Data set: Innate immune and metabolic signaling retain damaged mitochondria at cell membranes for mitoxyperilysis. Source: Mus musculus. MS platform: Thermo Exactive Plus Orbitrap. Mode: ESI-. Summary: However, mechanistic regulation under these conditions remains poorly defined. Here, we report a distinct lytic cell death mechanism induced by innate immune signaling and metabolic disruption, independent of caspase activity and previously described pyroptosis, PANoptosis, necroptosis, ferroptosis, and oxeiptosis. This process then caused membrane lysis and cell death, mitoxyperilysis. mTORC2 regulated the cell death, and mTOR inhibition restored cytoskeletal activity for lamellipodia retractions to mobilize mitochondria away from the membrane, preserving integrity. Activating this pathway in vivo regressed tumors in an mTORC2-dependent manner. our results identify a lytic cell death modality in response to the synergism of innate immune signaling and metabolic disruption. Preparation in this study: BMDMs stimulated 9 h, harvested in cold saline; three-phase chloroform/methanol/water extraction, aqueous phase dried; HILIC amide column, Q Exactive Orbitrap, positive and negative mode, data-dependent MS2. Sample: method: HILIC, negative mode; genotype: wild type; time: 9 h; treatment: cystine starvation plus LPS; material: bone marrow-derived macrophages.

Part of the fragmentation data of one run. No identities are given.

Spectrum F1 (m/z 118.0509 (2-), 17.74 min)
74.024 100
118.051 20
72.009 7

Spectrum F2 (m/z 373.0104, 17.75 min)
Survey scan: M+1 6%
127.001 100
141.017 70
59.013 58

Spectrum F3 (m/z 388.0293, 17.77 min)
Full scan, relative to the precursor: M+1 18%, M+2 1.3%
141.017 100
59.013 78
142.020 63
60.017 19

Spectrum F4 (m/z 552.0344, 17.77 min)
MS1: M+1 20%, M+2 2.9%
141.017 100
142.020 38
59.013 27
60.017 5

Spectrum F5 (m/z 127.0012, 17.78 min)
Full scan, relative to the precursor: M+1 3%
59.013 100

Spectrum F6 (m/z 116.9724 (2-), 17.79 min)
59.013 100
116.972 10
73.029 9

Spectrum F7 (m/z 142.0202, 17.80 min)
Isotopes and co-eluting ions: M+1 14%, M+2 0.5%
59.013 100
60.017 98

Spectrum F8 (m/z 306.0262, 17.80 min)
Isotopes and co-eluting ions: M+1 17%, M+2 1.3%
59.013 100
141.017 39
142.020 38
60.017 33
143.046 2

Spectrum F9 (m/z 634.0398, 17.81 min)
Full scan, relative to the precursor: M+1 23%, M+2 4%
141.017 100
142.020 33
59.013 22
223.020 4
60.017 3

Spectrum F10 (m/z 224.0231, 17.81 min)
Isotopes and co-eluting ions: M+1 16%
59.013 100
60.017 45
142.020 25
141.017 11

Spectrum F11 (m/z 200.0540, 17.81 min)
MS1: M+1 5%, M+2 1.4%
118.051 100
74.024 35
72.009 3

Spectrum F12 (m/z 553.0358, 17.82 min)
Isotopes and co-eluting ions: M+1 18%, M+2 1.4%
141.017 100
143.021 30
59.013 28
142.020 19
61.018 4
60.017 3

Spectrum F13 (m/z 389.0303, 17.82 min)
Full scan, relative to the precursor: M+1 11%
141.017 100
59.013 87
143.021 55
142.020 22
61.018 19
60.017 8

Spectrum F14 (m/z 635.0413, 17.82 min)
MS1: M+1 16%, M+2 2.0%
141.017 100
59.013 24
143.021 24
142.020 19
223.020 3
61.017 2

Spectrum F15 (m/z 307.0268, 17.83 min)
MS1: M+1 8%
59.013 100
141.017 35
143.021 32
61.018 32
60.017 10
142.020 8

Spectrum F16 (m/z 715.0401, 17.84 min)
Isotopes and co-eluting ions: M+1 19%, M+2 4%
141.017 100
59.013 14
223.020 6

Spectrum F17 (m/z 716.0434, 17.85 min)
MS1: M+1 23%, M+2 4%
141.017 100
142.020 28
59.013 17
223.020 5
224.023 2

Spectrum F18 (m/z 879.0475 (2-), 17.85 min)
141.017 100
223.020 26
305.023 18
387.026 2

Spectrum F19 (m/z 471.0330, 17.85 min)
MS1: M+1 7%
141.017 100
59.013 53
143.021 41
142.020 20
61.017 9
60.017 5

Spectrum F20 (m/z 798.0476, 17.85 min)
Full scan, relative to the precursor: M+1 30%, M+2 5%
141.017 100
142.020 24
59.013 14
223.020 7
224.023 3

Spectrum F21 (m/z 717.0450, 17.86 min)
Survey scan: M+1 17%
141.017 100
143.021 20
142.020 17
59.013 17
223.020 4

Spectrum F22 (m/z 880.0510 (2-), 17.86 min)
141.017 100
223.020 23
142.020 21
305.023 14
224.023 8
306.026 7

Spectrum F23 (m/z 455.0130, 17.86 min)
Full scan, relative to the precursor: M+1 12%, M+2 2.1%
127.001 100
141.017 99
59.013 48

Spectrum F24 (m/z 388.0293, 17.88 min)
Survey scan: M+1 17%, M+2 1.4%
141.017 100
59.013 82
142.020 64
60.017 19

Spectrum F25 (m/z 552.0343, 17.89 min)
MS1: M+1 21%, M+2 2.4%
141.017 100
142.020 39
59.013 27
60.017 4

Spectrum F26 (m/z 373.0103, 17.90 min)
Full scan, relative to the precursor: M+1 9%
127.001 100
141.017 74
59.013 57

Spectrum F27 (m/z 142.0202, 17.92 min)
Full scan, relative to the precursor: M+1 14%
59.013 100
60.017 97

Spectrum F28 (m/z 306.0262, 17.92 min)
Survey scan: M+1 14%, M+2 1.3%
59.013 100
141.017 39
142.020 39
60.017 32

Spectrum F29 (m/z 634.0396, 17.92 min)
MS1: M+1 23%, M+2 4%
141.017 100
142.020 32
59.013 23
60.017 3
223.020 3

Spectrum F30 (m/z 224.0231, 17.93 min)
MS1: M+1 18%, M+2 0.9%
59.013 100
60.017 50
142.020 23
141.017 13

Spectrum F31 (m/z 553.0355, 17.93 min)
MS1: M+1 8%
141.017 100
143.021 30
59.013 30
142.020 19
61.018 4
60.017 3

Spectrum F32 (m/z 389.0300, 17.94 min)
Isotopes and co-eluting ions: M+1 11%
141.017 100
59.013 86
143.021 57
142.020 20
61.018 19
60.017 9

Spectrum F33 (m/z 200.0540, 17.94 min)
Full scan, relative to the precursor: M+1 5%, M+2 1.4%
118.051 100
74.024 34
72.009 3

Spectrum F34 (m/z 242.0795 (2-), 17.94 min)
168.043 100
78.959 95
242.080 51
152.996 29
171.006 10

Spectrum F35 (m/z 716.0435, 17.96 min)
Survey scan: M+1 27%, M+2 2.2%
141.017 100
142.020 28
59.013 16
223.020 5
224.023 3
60.017 2

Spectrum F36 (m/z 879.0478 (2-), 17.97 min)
141.017 100
223.020 26
386.943 18
305.023 17
468.946 14
550.948 4
304.939 2

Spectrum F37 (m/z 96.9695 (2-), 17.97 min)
78.959 100
96.970 22

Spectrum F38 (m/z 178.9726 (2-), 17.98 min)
96.970 100
78.959 22

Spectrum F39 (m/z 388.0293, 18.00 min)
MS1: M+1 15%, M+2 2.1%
141.017 100
59.013 83
142.020 67
60.017 20

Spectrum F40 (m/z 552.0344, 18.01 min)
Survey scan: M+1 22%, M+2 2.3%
141.017 100
142.020 38
59.013 27
60.017 4

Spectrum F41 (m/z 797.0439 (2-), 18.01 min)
141.017 100
59.013 15
386.943 10
223.020 8
304.939 3

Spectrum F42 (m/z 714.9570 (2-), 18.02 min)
141.017 100
59.013 15
223.020 6
386.943 4
304.939 3

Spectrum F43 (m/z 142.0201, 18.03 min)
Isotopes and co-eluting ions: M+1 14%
59.013 100
60.017 96

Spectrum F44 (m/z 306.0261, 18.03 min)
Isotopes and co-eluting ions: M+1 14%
59.013 100
142.020 43
141.017 42
60.017 33

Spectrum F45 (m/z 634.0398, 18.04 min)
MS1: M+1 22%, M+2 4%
141.017 100
142.020 32
59.013 23
60.017 3
223.020 3

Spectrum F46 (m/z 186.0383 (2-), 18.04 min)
104.035 100
74.024 15

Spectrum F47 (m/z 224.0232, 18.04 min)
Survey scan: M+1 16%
59.013 100
60.017 50
142.020 22
141.017 12
96.970 2
104.035 2

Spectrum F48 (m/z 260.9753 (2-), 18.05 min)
96.970 100
78.959 21
178.973 7
59.013 4

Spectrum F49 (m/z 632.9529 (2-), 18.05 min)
141.017 100
59.013 20
223.020 4
304.939 2

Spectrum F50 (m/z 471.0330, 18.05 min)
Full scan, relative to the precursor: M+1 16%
141.017 100
59.013 54
143.021 40
142.020 19
61.018 9
60.017 5

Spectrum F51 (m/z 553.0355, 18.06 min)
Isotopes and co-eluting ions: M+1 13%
141.017 100
59.013 31
143.021 30
142.020 19
61.017 4
60.017 2

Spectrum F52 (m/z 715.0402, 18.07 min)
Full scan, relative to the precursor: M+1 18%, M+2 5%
141.017 100
59.013 15
223.020 6
386.943 3
304.939 2

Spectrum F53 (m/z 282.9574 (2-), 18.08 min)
78.959 100
200.955 72
59.013 41
141.017 4

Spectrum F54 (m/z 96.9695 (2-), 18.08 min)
78.959 100
96.970 22

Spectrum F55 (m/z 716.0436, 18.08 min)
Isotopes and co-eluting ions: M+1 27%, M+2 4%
141.017 100
142.020 28
59.013 17
223.020 5
224.023 3
60.017 2

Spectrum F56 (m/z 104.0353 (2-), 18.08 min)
74.024 100
104.035 31
72.009 7

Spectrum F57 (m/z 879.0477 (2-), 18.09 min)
141.017 100
223.020 25
386.943 20
305.023 17
468.946 15
550.948 4
304.939 3

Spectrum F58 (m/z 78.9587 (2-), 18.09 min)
78.959 100

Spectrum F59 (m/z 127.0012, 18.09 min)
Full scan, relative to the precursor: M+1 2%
59.013 100

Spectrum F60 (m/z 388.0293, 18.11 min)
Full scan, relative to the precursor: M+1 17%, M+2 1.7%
141.017 100
59.013 84
142.020 65
60.017 20
